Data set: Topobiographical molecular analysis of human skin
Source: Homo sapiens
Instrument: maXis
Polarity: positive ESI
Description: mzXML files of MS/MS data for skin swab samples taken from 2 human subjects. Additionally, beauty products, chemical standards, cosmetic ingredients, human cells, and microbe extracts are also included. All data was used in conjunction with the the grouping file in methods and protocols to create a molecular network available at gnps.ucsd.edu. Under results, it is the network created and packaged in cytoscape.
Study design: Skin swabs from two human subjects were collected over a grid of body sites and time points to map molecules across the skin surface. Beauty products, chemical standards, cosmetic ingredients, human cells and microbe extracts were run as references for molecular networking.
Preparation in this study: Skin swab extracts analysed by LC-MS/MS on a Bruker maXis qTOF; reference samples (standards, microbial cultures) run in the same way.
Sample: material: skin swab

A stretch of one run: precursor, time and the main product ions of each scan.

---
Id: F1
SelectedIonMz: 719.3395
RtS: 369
masses: [95.0507, 110.1045, 131.0949, 179.1807, 207.0967, 227.1277, 273.1068, 299.7729, 337.2094, 343.2618, 365.1352, 366.1363, 375.3589, 379.2413, 381.1067, 387.2344, 683.3843, 683.4431, 687.4093, 716.4265, 717.4433, 717.4869]
heights: [10, 10, 9, 9, 9, 13, 9, 9, 13, 10, 100, 30, 10, 10, 46, 11, 12, 10, 11, 9, 10, 10]

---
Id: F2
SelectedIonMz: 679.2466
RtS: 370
masses: [109.0992, 163.0721, 301.2170, 319.1963, 335.2144, 337.1027, 338.1075, 339.1131, 365.1351, 366.1375, 367.1417]
heights: [2, 2, 3, 2, 2, 47, 8, 3, 100, 19, 5]

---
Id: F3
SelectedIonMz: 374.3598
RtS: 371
masses: [90.9025, 91.0515, 107.0677, 121.0648, 148.0553, 149.0546, 163.0772, 177.0913, 187.0290, 235.2060, 275.2552, 277.0573, 297.2370, 321.3184, 338.3379, 339.3482, 341.1178, 356.3489, 357.3498, 366.6967, 372.7176, 374.3607]
heights: [3, 3, 6, 4, 4, 3, 6, 4, 5, 4, 10, 3, 23, 3, 5, 8, 3, 27, 5, 3, 3, 100]

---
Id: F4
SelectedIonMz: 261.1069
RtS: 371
masses: [95.0527, 103.0550, 109.0958, 123.1168, 124.1266, 137.1386, 142.0762, 143.0852, 147.1133, 159.1115, 163.1425, 165.1310, 173.1303, 177.1692, 184.1084, 193.0990, 207.1281, 209.1447, 225.1471, 245.2241, 259.0782, 261.1077]
heights: [9, 6, 7, 8, 6, 6, 8, 7, 6, 6, 6, 8, 6, 7, 7, 7, 7, 8, 8, 11, 6, 100]

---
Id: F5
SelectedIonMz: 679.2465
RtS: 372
masses: [139.0755, 157.1065, 159.1215, 185.0511, 221.0461, 287.1954, 310.1608, 319.1958, 337.1019, 337.2095, 338.1012, 365.1337, 366.1369, 367.1393, 377.1973, 377.8864, 446.2473, 485.2191, 550.2580, 636.7349, 665.3904, 676.4753]
heights: [2, 3, 2, 2, 3, 2, 2, 5, 36, 2, 6, 100, 12, 4, 3, 2, 2, 4, 2, 3, 2, 3]

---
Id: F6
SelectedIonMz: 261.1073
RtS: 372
masses: [119.0842, 127.1102, 142.0715, 151.1435, 157.1016, 160.0055, 161.1325, 163.1062, 165.1657, 169.1588, 175.1468, 179.1808, 185.1268, 189.1605, 196.9667, 203.1758, 219.0495, 225.1441, 227.1571, 228.1072, 245.2267, 261.1082]
heights: [4, 3, 3, 3, 3, 3, 3, 4, 3, 3, 6, 3, 4, 3, 3, 3, 3, 3, 3, 3, 7, 100]

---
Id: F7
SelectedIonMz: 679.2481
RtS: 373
masses: [143.0805, 286.1720, 319.1900, 337.1035, 337.2036, 338.1050, 339.1064, 365.1339, 366.1364, 367.1385, 659.4445, 677.4189]
heights: [3, 3, 2, 51, 3, 13, 3, 100, 18, 5, 2, 3]

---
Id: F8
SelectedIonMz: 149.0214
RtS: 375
masses: [104.0565, 105.0316, 106.0392, 107.0509, 121.0278, 128.0151, 129.0158, 147.1229, 149.0227]
heights: [6, 21, 5, 4, 8, 5, 6, 4, 100]

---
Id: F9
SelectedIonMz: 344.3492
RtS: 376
masses: [105.0328, 106.0360, 107.0386, 109.1041, 111.1124, 139.1459, 160.1237, 163.0743, 164.0767, 165.0839, 177.0819, 207.1769, 209.1131, 209.1377, 276.2735, 282.3072, 301.1365, 308.3266, 311.2437, 326.3394, 327.3384, 344.3509]
heights: [56, 6, 2, 3, 4, 2, 2, 100, 15, 2, 2, 2, 2, 3, 3, 2, 22, 7, 2, 47, 8, 29]

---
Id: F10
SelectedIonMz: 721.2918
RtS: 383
masses: [101.0569, 105.0326, 107.0839, 111.0448, 177.0887, 201.1103, 365.1365, 366.1363, 367.1386, 377.1974, 378.1947, 379.1511, 380.1528, 395.2196, 401.2126, 402.2198, 577.2946, 578.2946, 601.3196, 705.4719, 719.3802, 719.4387]
heights: [15, 25, 12, 11, 28, 22, 86, 16, 11, 24, 10, 100, 11, 10, 14, 10, 17, 10, 15, 17, 10, 10]

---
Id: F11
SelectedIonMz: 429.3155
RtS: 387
masses: [105.0348, 113.0657, 121.0996, 133.0830, 139.1084, 166.0495, 166.0854, 188.1003, 204.9736, 247.2316, 253.1982, 289.2206, 299.1125, 324.3237, 329.6888, 387.2738, 393.3581, 408.6778, 411.3212, 427.1205, 427.3490, 429.3172]
heights: [7, 6, 7, 8, 7, 7, 7, 8, 7, 7, 7, 7, 8, 10, 7, 7, 9, 9, 16, 9, 12, 100]

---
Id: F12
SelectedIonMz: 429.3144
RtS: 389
masses: [126.0880, 133.0823, 143.1162, 155.1020, 156.1437, 161.0081, 166.0522, 189.1221, 217.1089, 254.1387, 307.1690, 326.3150, 329.1872, 356.2831, 359.2012, 369.3005, 370.1773, 370.3102, 393.3125, 417.2715, 427.2439, 429.3168]
heights: [44, 22, 16, 14, 16, 16, 36, 14, 15, 16, 15, 19, 16, 15, 15, 49, 15, 18, 28, 15, 16, 100]

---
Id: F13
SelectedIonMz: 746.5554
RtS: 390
masses: [105.0649, 115.0766, 133.0835, 161.1216, 177.1199, 179.1729, 233.2010, 314.2746, 316.2974, 374.2738, 401.1645, 415.2270, 427.2356, 483.3666, 484.3689, 486.3936, 555.2784, 575.2107, 729.5324, 730.5286, 744.5580, 746.5612]
heights: [7, 7, 10, 7, 7, 7, 7, 10, 8, 11, 7, 7, 7, 36, 16, 8, 7, 7, 20, 18, 12, 100]

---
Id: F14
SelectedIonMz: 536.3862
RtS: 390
masses: [123.1120, 133.0843, 167.0939, 188.1117, 205.1331, 206.1252, 232.1275, 261.1040, 289.1631, 342.1873, 358.0941, 414.7491, 436.7593, 473.0775, 520.5291, 527.8766, 528.3774, 528.8776, 530.3536, 530.8495, 534.8270, 536.3876]
heights: [5, 8, 5, 5, 5, 5, 8, 9, 7, 6, 5, 5, 5, 6, 5, 24, 9, 6, 25, 8, 9, 100]

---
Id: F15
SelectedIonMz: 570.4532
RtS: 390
masses: [113.1291, 127.1465, 133.0850, 177.1096, 183.2112, 221.1396, 227.2295, 233.0665, 265.1665, 271.2595, 287.1855, 331.2182, 343.2215, 371.2219, 469.7536, 551.4205, 552.4167, 553.4327, 554.4329, 555.4396, 568.4438, 570.4532]
heights: [11, 12, 33, 13, 14, 12, 11, 24, 12, 14, 13, 19, 11, 27, 11, 31, 17, 35, 15, 18, 30, 100]

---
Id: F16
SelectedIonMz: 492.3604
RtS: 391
masses: [133.0809, 232.1375, 265.1486, 274.1823, 283.1540, 289.1580, 353.2063, 392.7454, 393.2447, 395.2231, 475.3183, 483.8488, 484.3493, 484.8517, 485.3506, 486.3259, 486.8284, 489.3111, 489.3637, 490.3122, 490.8117, 492.3622]
heights: [11, 9, 17, 8, 16, 13, 9, 14, 14, 11, 9, 58, 43, 22, 8, 52, 27, 9, 13, 16, 10, 100]

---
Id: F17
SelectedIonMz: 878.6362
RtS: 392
masses: [89.0543, 109.0868, 125.0942, 131.0746, 133.0837, 183.2058, 250.0728, 271.2653, 341.3493, 353.2049, 425.6959, 428.3006, 453.2296, 529.3387, 569.2278, 693.2943, 729.8589, 848.0253, 861.6169, 862.5204, 862.6066, 878.6407]
heights: [2, 2, 2, 2, 3, 3, 2, 2, 2, 3, 2, 2, 2, 2, 3, 2, 2, 2, 8, 2, 4, 100]

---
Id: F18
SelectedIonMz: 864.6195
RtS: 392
masses: [95.0818, 117.0665, 133.0856, 177.1069, 179.1090, 184.0707, 193.1180, 232.1305, 233.1555, 235.1695, 298.1677, 454.3392, 506.2984, 581.6180, 670.7350, 679.4207, 785.9799, 847.5845, 848.5984, 861.5027, 861.6111, 864.6237]
heights: [5, 5, 10, 6, 5, 5, 5, 5, 5, 7, 5, 5, 6, 5, 5, 5, 5, 14, 10, 6, 12, 100]

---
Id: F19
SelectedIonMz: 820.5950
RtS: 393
masses: [117.0858, 133.0843, 209.0958, 257.2455, 265.1660, 271.2641, 287.1549, 309.1884, 353.2159, 372.8749, 397.2395, 398.2647, 529.3065, 626.8203, 803.5699, 804.5742, 805.5759, 817.3998, 817.4729, 817.5851, 818.3978, 820.5983]
heights: [4, 5, 3, 4, 4, 3, 3, 4, 4, 3, 4, 3, 3, 3, 8, 8, 5, 4, 3, 7, 5, 100]

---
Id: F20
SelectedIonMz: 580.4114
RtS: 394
masses: [133.0860, 139.0755, 146.0950, 161.1300, 267.1593, 287.1852, 357.2592, 361.1233, 367.3264, 483.3465, 501.3714, 538.8403, 543.3633, 563.3750, 571.9039, 572.4009, 574.3734, 574.8817, 577.2911, 577.4167, 578.4090, 580.4150]
heights: [13, 5, 3, 3, 8, 4, 3, 8, 6, 4, 3, 6, 4, 3, 17, 10, 7, 8, 5, 8, 4, 100]

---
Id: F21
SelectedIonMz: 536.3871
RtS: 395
masses: [124.0783, 133.0845, 146.0936, 177.1139, 221.1422, 271.2570, 333.1831, 348.2528, 436.7733, 437.2711, 439.2485, 505.8700, 506.3700, 508.3376, 521.3583, 527.8743, 528.3784, 528.8751, 530.3517, 530.8590, 533.3934, 536.3897]
heights: [4, 14, 3, 10, 5, 3, 4, 3, 4, 5, 3, 3, 6, 3, 3, 37, 24, 5, 13, 11, 4, 100]

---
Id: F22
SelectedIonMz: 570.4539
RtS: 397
masses: [105.0308, 113.1286, 133.0859, 161.1156, 177.1102, 221.1390, 229.1441, 265.1609, 271.2633, 283.1742, 315.2885, 316.2949, 327.2008, 365.1398, 371.2269, 372.2274, 377.1926, 429.2471, 553.4308, 554.4339, 555.4335, 570.4568]
heights: [3, 4, 8, 3, 13, 5, 5, 7, 12, 3, 8, 3, 5, 3, 24, 4, 4, 3, 69, 23, 5, 100]

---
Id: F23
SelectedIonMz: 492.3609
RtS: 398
masses: [133.0835, 177.1123, 252.1616, 277.1558, 327.1997, 384.2303, 384.7377, 392.7457, 393.2447, 393.7528, 395.2259, 395.7262, 475.3315, 483.8478, 484.3500, 484.8513, 485.3683, 486.3248, 486.8294, 489.3138, 489.3633, 492.3609]
heights: [8, 5, 4, 5, 5, 9, 4, 13, 6, 4, 13, 6, 5, 82, 28, 18, 5, 19, 14, 5, 7, 100]

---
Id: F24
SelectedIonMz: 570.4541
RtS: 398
masses: [105.0339, 133.0848, 175.0901, 177.0914, 177.1093, 183.2086, 221.1362, 227.2362, 229.1434, 265.1613, 271.2616, 309.1866, 315.2854, 353.2194, 371.2270, 372.2325, 377.1987, 553.4302, 554.4360, 555.4390, 568.4370, 570.4554]
heights: [4, 15, 3, 4, 8, 3, 7, 4, 9, 9, 4, 4, 6, 6, 27, 8, 3, 59, 25, 5, 3, 100]

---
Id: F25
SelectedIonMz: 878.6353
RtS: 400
masses: [129.0656, 133.0850, 177.1105, 179.1197, 221.1330, 271.2631, 309.1932, 337.0980, 397.2617, 419.1784, 515.0731, 521.0873, 679.4090, 680.4399, 686.8755, 688.2206, 781.5029, 795.5397, 861.6135, 862.6229, 875.5107, 878.6409]
heights: [1, 7, 3, 2, 2, 2, 2, 2, 1, 1, 1, 1, 2, 2, 1, 1, 3, 2, 7, 3, 2, 100]

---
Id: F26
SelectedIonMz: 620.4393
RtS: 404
masses: [109.0972, 193.0996, 211.0526, 234.1402, 264.1657, 286.1621, 295.2021, 325.1930, 326.1907, 338.1245, 450.7950, 452.2398, 494.2831, 558.3843, 600.4531, 617.4975, 618.2996, 618.4185, 618.4784, 620.4430]
heights: [3, 2, 1, 2, 2, 2, 3, 2, 1, 1, 1, 2, 2, 2, 3, 2, 4, 2, 2, 100]

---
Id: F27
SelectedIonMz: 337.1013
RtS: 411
masses: [105.0691, 145.1044, 157.1067, 167.0914, 199.0243, 212.0735, 221.1528, 226.1418, 257.1045, 293.1956, 294.0283, 298.1061, 319.2672, 324.1817, 335.1882, 337.1025]
heights: [3, 4, 3, 3, 3, 3, 3, 3, 4, 3, 3, 3, 2, 3, 9, 100]

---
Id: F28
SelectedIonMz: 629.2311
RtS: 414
masses: [98.9749, 105.0323, 107.0818, 111.0810, 119.0864, 163.0742, 183.0982, 189.0974, 205.1145, 208.0737, 217.1938, 223.1380, 261.1093, 293.2072, 315.1176, 337.1035, 338.1055, 365.1452, 421.3344, 611.4295, 613.4697, 629.2343]
heights: [2, 11, 2, 2, 2, 5, 3, 2, 2, 2, 2, 3, 2, 2, 2, 3, 3, 2, 3, 3, 2, 100]

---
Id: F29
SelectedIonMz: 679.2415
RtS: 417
masses: [107.0863, 185.1296, 201.1744, 208.1224, 213.1220, 243.1541, 292.3022, 333.2007, 337.1023, 338.1065, 365.1335, 366.1389, 367.1420, 391.2938, 454.3477, 498.3742, 534.7133, 625.4494, 630.4195, 676.3403, 677.3998, 677.4651]
heights: [4, 3, 3, 4, 3, 3, 4, 3, 45, 13, 100, 23, 5, 3, 3, 4, 4, 3, 4, 4, 4, 6]

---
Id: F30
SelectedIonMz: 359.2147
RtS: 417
masses: [105.0322, 106.0351, 129.0724, 135.0766, 141.0733, 145.0971, 149.0585, 163.0735, 164.0783, 177.1236, 230.1868, 233.1828, 265.2395, 317.2493, 323.1825, 335.2180, 338.7499, 339.2807, 356.2818, 357.2388, 357.2705, 359.2188]
heights: [48, 3, 3, 3, 3, 3, 4, 100, 10, 3, 3, 3, 3, 3, 3, 3, 3, 3, 8, 3, 4, 42]

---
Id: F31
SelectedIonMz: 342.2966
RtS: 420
masses: [105.0317, 106.0339, 111.0810, 111.1189, 118.0820, 121.0941, 122.1125, 125.1321, 132.1006, 133.1048, 157.1017, 163.0739, 164.0783, 183.1198, 189.0920, 223.0995, 247.2397, 249.2404, 265.2536, 324.3460, 340.2896, 340.6959]
heights: [52, 8, 5, 4, 4, 4, 4, 4, 24, 5, 5, 100, 21, 4, 4, 5, 19, 4, 9, 5, 5, 4]

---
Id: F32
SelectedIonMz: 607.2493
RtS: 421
masses: [105.0325, 163.0740, 164.0764, 165.0773, 221.1156, 267.1541, 365.1339, 427.1763, 446.3762, 511.4101, 526.4261, 527.4379, 531.3895, 605.3401]
heights: [23, 100, 9, 4, 16, 4, 3, 4, 2, 3, 8, 3, 4, 2]

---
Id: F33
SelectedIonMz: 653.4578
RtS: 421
masses: [92.9038, 133.0855, 144.0787, 261.1111, 311.2929, 326.2970, 336.2385, 337.1031, 338.1065, 339.1094, 365.1272, 366.1378, 369.2216, 385.2264, 455.3230, 570.4508, 575.4140, 576.4079, 637.4490, 644.9496, 645.4668, 653.4634]
heights: [4, 6, 4, 5, 4, 4, 4, 100, 18, 4, 8, 5, 6, 4, 4, 7, 14, 5, 4, 5, 5, 43]

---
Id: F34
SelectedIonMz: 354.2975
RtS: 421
masses: [107.0818, 118.0847, 121.0952, 122.1081, 126.0947, 145.0971, 147.0410, 167.1042, 181.1637, 196.0776, 211.0930, 295.2816, 308.2951, 311.1632, 315.2900, 319.2604, 321.1780, 328.7041, 331.3033, 338.2817, 352.2117, 354.3020]
heights: [26, 53, 26, 25, 29, 27, 26, 25, 35, 25, 25, 25, 51, 29, 26, 26, 29, 32, 25, 25, 27, 100]

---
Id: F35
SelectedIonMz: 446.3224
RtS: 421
masses: [105.0649, 120.0735, 121.1018, 145.1067, 177.0872, 179.0984, 182.0800, 183.0823, 183.1225, 185.0944, 229.1564, 263.1552, 305.1776, 330.2559, 343.2989, 359.2727, 397.3112, 411.3629, 418.2874, 427.3409, 443.3322, 444.3371]
heights: [9, 9, 9, 10, 9, 8, 26, 9, 10, 8, 12, 9, 9, 11, 9, 9, 9, 10, 9, 12, 100, 81]

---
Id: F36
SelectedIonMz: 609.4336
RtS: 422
masses: [105.0316, 133.0838, 163.0728, 164.0753, 177.1093, 221.1154, 261.1496, 267.1512, 333.1913, 365.1233, 369.1290, 377.2062, 395.3661, 396.3678, 531.3792, 563.3515, 588.6683, 600.9296, 601.4293, 601.9182, 607.3604, 609.4359]
heights: [15, 13, 57, 6, 7, 13, 7, 8, 7, 6, 9, 6, 41, 16, 13, 5, 5, 12, 10, 6, 6, 100]

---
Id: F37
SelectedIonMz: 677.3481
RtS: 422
masses: [106.0761, 158.9936, 163.0749, 254.2432, 276.1678, 337.1011, 338.1051, 339.0954, 365.1326, 366.1366, 415.2350, 469.3227, 491.8767, 557.3940, 558.3991, 597.4728, 612.4191, 631.3803, 675.4253, 675.4749, 675.8058, 677.3533]
heights: [4, 4, 4, 4, 4, 55, 8, 5, 100, 26, 4, 5, 4, 11, 4, 6, 4, 5, 6, 5, 4, 32]

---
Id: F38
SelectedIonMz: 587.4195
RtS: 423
masses: [102.0631, 117.0887, 124.0780, 133.0853, 155.0946, 177.1173, 235.1909, 261.1040, 289.1559, 290.1681, 329.3039, 333.1856, 383.7411, 429.2516, 471.2458, 480.8000, 578.9072, 579.4173, 579.9005, 581.3912, 584.4868, 587.4219]
heights: [2, 3, 3, 19, 3, 5, 3, 4, 3, 3, 4, 7, 3, 3, 3, 3, 7, 10, 4, 7, 3, 100]

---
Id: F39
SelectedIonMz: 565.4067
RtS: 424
masses: [125.0809, 133.0855, 177.1131, 199.1267, 285.2807, 302.1461, 305.7440, 330.0392, 413.2807, 459.2828, 514.3605, 524.3737, 544.7131, 556.8991, 557.3938, 557.8994, 558.3975, 559.3690, 559.8795, 560.3687, 563.3591, 565.4099]
heights: [5, 18, 6, 4, 7, 4, 4, 4, 6, 5, 5, 4, 4, 27, 19, 20, 7, 15, 10, 4, 4, 100]

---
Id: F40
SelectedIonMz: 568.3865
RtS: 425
masses: [111.1180, 133.0830, 177.1142, 308.7480, 331.1779, 333.1877, 404.7845, 443.2957, 447.2435, 449.3188, 461.2724, 549.3692, 556.8927, 557.3939, 557.8971, 559.3759, 559.8809, 560.3976, 565.4111, 565.9141, 566.4136, 568.3886]
heights: [7, 11, 19, 9, 9, 7, 7, 9, 7, 9, 8, 9, 33, 21, 10, 24, 16, 9, 99, 100, 49, 98]

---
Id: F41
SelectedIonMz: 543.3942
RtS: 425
masses: [102.0661, 133.0834, 177.1087, 187.1612, 221.1362, 295.6940, 329.3016, 337.1058, 377.2149, 436.7657, 481.3205, 493.3549, 507.2963, 527.3703, 534.8827, 535.3840, 535.8873, 536.0057, 536.3884, 537.3636, 537.8602, 543.3975]
heights: [3, 7, 6, 2, 2, 2, 4, 5, 2, 4, 2, 2, 2, 3, 26, 19, 4, 2, 3, 5, 3, 100]

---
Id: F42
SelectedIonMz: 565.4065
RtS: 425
masses: [124.0867, 127.0766, 133.0853, 134.0917, 144.0786, 253.1949, 254.1195, 276.1446, 285.2713, 305.1288, 311.1981, 325.2112, 341.1786, 400.3643, 414.2874, 512.3105, 556.8876, 557.4015, 559.3662, 559.8829, 563.3974, 565.4067]
heights: [12, 10, 11, 9, 11, 10, 10, 9, 14, 10, 10, 9, 10, 10, 10, 10, 14, 18, 14, 11, 14, 100]

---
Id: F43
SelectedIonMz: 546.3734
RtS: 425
masses: [89.0599, 133.0849, 177.1096, 221.1390, 333.1963, 337.1060, 377.2104, 378.2245, 436.7699, 468.3540, 523.3280, 527.3649, 534.8794, 535.3901, 535.8907, 537.3582, 537.8578, 538.3446, 543.3976, 543.8981, 544.3958, 546.3760]
heights: [9, 13, 16, 7, 7, 23, 9, 11, 8, 7, 9, 9, 44, 23, 14, 46, 8, 14, 100, 94, 47, 95]

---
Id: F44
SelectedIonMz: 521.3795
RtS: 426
masses: [124.0778, 133.0846, 177.0884, 177.1089, 178.0944, 254.1406, 285.2770, 353.2150, 372.2954, 399.1765, 406.2456, 417.2346, 419.2282, 512.8705, 513.3748, 513.8710, 514.3824, 515.3456, 515.8522, 516.3527, 519.3230, 521.3818]
heights: [6, 10, 5, 7, 5, 5, 5, 5, 4, 5, 5, 8, 5, 48, 33, 11, 5, 21, 7, 5, 5, 100]

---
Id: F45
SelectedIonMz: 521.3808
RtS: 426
masses: [111.1141, 117.0909, 131.0699, 133.0840, 177.1087, 178.1125, 285.2775, 305.7509, 308.2205, 320.1738, 329.2934, 333.1915, 406.2447, 415.2571, 417.2336, 441.3217, 512.8685, 513.3689, 513.8721, 515.3477, 515.8453, 521.3832]
heights: [4, 3, 4, 7, 6, 3, 3, 3, 3, 3, 4, 4, 3, 3, 5, 2, 47, 30, 7, 18, 10, 100]

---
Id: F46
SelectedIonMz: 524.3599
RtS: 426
masses: [102.0644, 133.0858, 177.1128, 221.1381, 222.1441, 339.7164, 377.2201, 417.2358, 428.2510, 512.8706, 513.3696, 513.8719, 514.3821, 515.3476, 515.8480, 516.3502, 521.2099, 521.3803, 521.8814, 522.2197, 522.3879, 524.3605]
heights: [7, 10, 16, 13, 7, 6, 10, 6, 7, 42, 33, 26, 7, 37, 21, 7, 26, 100, 63, 16, 45, 92]

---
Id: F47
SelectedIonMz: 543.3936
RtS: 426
masses: [102.0654, 107.0844, 124.0800, 177.1091, 189.1610, 215.1461, 299.7213, 337.0942, 445.2482, 498.4996, 510.0112, 519.0133, 523.3585, 533.4035, 534.8824, 535.3840, 537.3667, 537.8526, 538.3511, 541.3054, 541.3397, 543.3991]
heights: [11, 14, 9, 13, 9, 10, 10, 10, 10, 11, 10, 10, 11, 10, 39, 22, 14, 13, 13, 11, 10, 100]

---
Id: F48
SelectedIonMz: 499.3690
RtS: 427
masses: [105.0348, 133.0833, 144.0786, 177.0903, 261.1065, 295.7043, 308.2263, 349.7692, 350.2811, 377.1979, 395.2345, 467.3476, 482.8420, 490.6912, 490.8566, 491.3551, 491.8584, 492.3622, 493.3324, 493.8393, 494.3355, 499.3708]
heights: [8, 20, 3, 13, 7, 4, 4, 6, 3, 6, 5, 6, 4, 4, 54, 33, 7, 5, 30, 13, 6, 100]

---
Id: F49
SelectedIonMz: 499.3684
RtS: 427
masses: [102.0653, 133.0852, 177.0889, 232.1261, 241.2518, 254.1393, 261.1050, 276.1473, 371.7982, 377.2082, 384.2379, 392.7466, 395.2204, 482.3406, 490.8563, 491.3592, 491.8591, 492.3557, 493.3355, 493.8343, 494.3450, 499.3711]
heights: [4, 11, 11, 4, 6, 4, 6, 4, 4, 5, 6, 4, 5, 5, 58, 42, 16, 5, 30, 13, 5, 100]

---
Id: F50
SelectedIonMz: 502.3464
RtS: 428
masses: [133.0842, 177.1103, 221.1388, 285.2826, 289.1631, 341.2354, 349.7757, 377.2070, 384.2283, 395.2213, 395.7215, 482.3445, 490.8575, 491.3589, 491.8603, 493.3335, 493.8392, 494.3395, 499.3698, 499.8713, 500.3765, 502.3518]
heights: [28, 24, 14, 16, 9, 10, 10, 15, 10, 18, 9, 15, 97, 63, 34, 63, 36, 20, 75, 70, 31, 100]

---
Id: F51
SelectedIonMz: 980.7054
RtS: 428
masses: [135.0789, 169.9717, 285.2782, 293.1696, 353.2198, 368.3891, 386.3956, 387.3999, 480.2744, 496.3448, 701.3373, 721.3490, 722.5135, 790.3671, 791.1498, 823.0669, 828.0539, 864.5536, 963.6859, 964.6915, 978.6202, 980.7092]
heights: [5, 4, 5, 3, 4, 3, 9, 8, 4, 3, 3, 4, 4, 3, 3, 4, 4, 4, 6, 5, 6, 100]

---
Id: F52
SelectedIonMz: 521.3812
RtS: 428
masses: [113.1334, 133.0853, 177.0907, 195.1322, 199.1127, 243.1384, 281.2494, 311.1913, 323.2588, 329.3081, 333.1853, 394.2458, 457.3190, 481.2814, 504.3587, 505.3147, 512.8641, 513.3599, 513.8640, 515.3979, 519.3302, 521.3883]
heights: [18, 21, 59, 19, 16, 18, 17, 25, 18, 18, 16, 20, 17, 18, 16, 25, 39, 40, 32, 17, 22, 100]

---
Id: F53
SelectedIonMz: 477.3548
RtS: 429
masses: [102.0686, 133.0859, 177.1087, 276.1492, 327.7526, 327.7927, 329.2990, 352.2527, 362.2173, 370.7336, 373.2121, 377.2082, 468.8432, 469.3454, 469.8464, 470.3383, 470.8487, 471.3192, 471.8230, 472.3244, 475.3296, 477.3553]
heights: [10, 23, 23, 17, 17, 10, 11, 14, 20, 11, 11, 11, 92, 77, 49, 17, 14, 60, 37, 13, 21, 100]

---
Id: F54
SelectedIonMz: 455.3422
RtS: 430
masses: [117.0903, 133.0863, 134.0848, 141.1127, 155.1019, 181.0887, 226.1655, 325.2956, 329.3019, 340.2096, 340.7104, 348.7172, 351.1968, 367.7254, 438.3245, 439.3334, 446.8301, 447.3297, 447.8319, 449.3080, 449.8091, 455.3421]
heights: [6, 6, 8, 6, 6, 7, 6, 6, 6, 7, 9, 7, 10, 6, 15, 7, 100, 35, 9, 49, 27, 31]

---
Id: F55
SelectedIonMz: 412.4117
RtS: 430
masses: [97.0993, 105.0346, 105.0730, 109.0988, 124.0823, 126.1303, 131.0859, 133.0829, 141.0685, 141.1323, 147.0771, 177.0904, 201.1044, 209.1045, 215.1447, 329.2088, 359.3658, 376.3942, 394.4025, 395.4030, 397.3407, 412.4139]
heights: [5, 4, 3, 3, 4, 3, 3, 5, 3, 3, 3, 8, 3, 3, 4, 4, 8, 6, 41, 10, 3, 100]

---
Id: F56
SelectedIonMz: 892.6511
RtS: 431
masses: [95.0837, 177.1109, 185.0943, 197.0475, 228.0831, 241.2017, 282.1169, 293.1729, 300.1517, 421.2240, 465.9862, 521.2276, 565.3493, 593.1677, 635.3406, 654.3030, 695.3038, 713.8127, 764.5457, 876.5847, 888.5491, 892.6559]
heights: [5, 13, 6, 5, 6, 6, 6, 5, 5, 5, 6, 6, 5, 6, 9, 6, 7, 5, 6, 7, 6, 100]

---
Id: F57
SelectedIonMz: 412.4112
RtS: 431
masses: [105.0330, 127.1483, 135.1135, 177.0880, 177.1128, 191.1754, 199.1246, 203.1389, 208.1223, 211.1333, 273.1660, 275.1992, 352.2488, 376.2571, 376.3992, 377.1987, 393.3544, 394.4016, 395.2878, 395.4026, 396.4101, 412.4135]
heights: [12, 7, 12, 11, 7, 11, 7, 8, 7, 7, 10, 7, 7, 7, 12, 13, 8, 57, 14, 17, 9, 100]

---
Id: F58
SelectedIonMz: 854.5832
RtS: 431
masses: [107.0838, 115.0744, 125.0920, 136.1021, 171.0984, 185.1376, 227.1443, 305.9907, 374.3044, 403.2457, 442.2412, 491.1185, 511.3615, 562.3679, 696.9003, 718.5693, 850.6312, 851.5256, 851.6131, 852.5167, 852.5699, 854.5851]
heights: [4, 4, 4, 4, 4, 4, 4, 4, 5, 4, 5, 4, 5, 7, 4, 4, 14, 8, 14, 6, 5, 100]

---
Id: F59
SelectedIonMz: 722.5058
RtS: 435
masses: [105.0317, 121.0690, 133.0807, 145.0134, 165.0903, 177.0892, 209.0471, 267.1535, 336.9667, 337.1016, 366.1413, 398.3424, 439.3322, 546.4361, 558.4377, 614.3152, 701.5255, 718.5487, 719.5650, 720.4527, 720.5470, 722.5078]
heights: [2, 2, 2, 2, 2, 2, 2, 2, 2, 2, 2, 2, 2, 2, 3, 2, 3, 7, 5, 3, 3, 100]

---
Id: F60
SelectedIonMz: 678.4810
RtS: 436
masses: [117.0730, 229.1375, 326.2397, 337.1016, 338.1062, 339.1149, 365.1360, 366.1388, 367.2416, 426.3281, 453.3306, 467.3604, 471.3366, 483.2595, 658.5176, 659.5045, 673.1421, 674.5324, 675.5352, 676.5037, 676.9078, 678.4838]
heights: [2, 2, 2, 31, 9, 3, 70, 17, 3, 2, 3, 3, 2, 2, 3, 2, 2, 4, 4, 2, 2, 100]

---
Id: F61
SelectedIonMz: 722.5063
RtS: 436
masses: [105.0324, 149.0586, 177.0880, 178.0888, 183.1054, 205.0933, 254.1958, 265.8617, 283.2517, 297.1731, 304.2719, 307.6835, 311.1072, 325.1956, 351.8873, 365.1382, 521.4052, 668.3792, 669.5053, 719.4175, 720.6043, 722.5109]
heights: [26, 15, 23, 13, 15, 15, 13, 18, 13, 16, 13, 14, 16, 15, 15, 21, 15, 14, 14, 14, 20, 100]

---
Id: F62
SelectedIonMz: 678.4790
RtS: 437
masses: [105.0290, 138.0669, 178.0437, 229.1340, 233.1968, 337.1048, 338.1082, 365.1339, 366.1371, 367.1393, 369.3018, 385.2538, 409.1603, 451.3127, 467.3748, 503.7608, 513.3510, 659.4960, 675.4531, 675.4748, 676.5023, 678.4839]
heights: [6, 4, 4, 4, 4, 49, 11, 100, 33, 12, 7, 4, 4, 4, 5, 4, 4, 4, 4, 5, 5, 44]

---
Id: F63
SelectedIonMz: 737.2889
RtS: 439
masses: [148.0794, 199.0144, 217.1644, 231.7731, 232.0761, 250.0887, 261.1784, 288.1428, 306.9930, 325.1952, 337.0997, 362.2016, 377.2990, 378.2913, 394.2377, 395.2410, 439.3359, 716.9020, 733.4963, 734.4773, 735.4846, 737.2914]
heights: [6, 6, 5, 6, 15, 7, 6, 6, 6, 5, 6, 5, 8, 8, 6, 5, 6, 6, 7, 5, 8, 100]
